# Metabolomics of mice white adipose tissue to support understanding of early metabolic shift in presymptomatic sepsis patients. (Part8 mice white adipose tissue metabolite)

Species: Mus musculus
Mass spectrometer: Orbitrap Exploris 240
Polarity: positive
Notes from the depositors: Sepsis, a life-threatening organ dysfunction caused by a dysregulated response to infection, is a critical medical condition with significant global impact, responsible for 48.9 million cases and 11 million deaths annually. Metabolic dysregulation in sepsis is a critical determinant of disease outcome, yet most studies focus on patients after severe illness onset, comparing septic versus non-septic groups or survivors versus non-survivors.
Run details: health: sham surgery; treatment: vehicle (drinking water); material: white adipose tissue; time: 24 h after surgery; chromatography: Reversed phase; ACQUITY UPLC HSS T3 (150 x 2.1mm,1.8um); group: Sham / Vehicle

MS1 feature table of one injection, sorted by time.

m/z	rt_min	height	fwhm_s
624.344	6.49	1.8e5	4
825.846	6.49	1.3e5	3
565.338	6.49	1.0e5	5
734.532	6.49	9.8e4	3
430.244	6.50	8.7e5	3
420.005	6.50	5.8e5	3
420.256	6.50	5.0e5	3
373.281	6.50	3.8e5	3
635.959	6.50	3.1e5	3
458.309	6.50	2.8e5	3
285.124	6.50	2.8e5	3
521.261	6.50	2.4e5	2
316.127	6.50	2.4e5	3
734.309	6.50	1.9e5	3
635.759	6.50	1.7e5	3
637.840	6.50	1.6e5	3
470.297	6.50	1.5e5	3
794.697	6.50	1.5e5	3
501.605	6.50	1.4e5	3
616.845	6.50	1.4e5	3
158.118	6.50	1.2e5	9
653.364	6.50	1.1e5	3
420.757	6.50	1.1e5	3
179.128	6.50	1.0e5	3
200.128	6.50	1.0e5	18
586.831	6.52	4.4e5	4
414.249	6.52	4.2e5	3
584.310	6.52	3.9e5	3
694.883	6.52	3.5e5	3
722.900	6.52	3.3e5	3
752.409	6.52	3.2e5	3
380.218	6.52	2.5e5	3
560.852	6.52	1.5e5	3
564.318	6.52	1.4e5	4
588.302	6.52	1.2e5	3
249.157	6.52	1.0e5	3
191.128	6.52	9.2e4	5
603.336	6.52	8.9e4	4
446.259	6.53	9.1e5	3
401.287	6.53	8.4e5	3
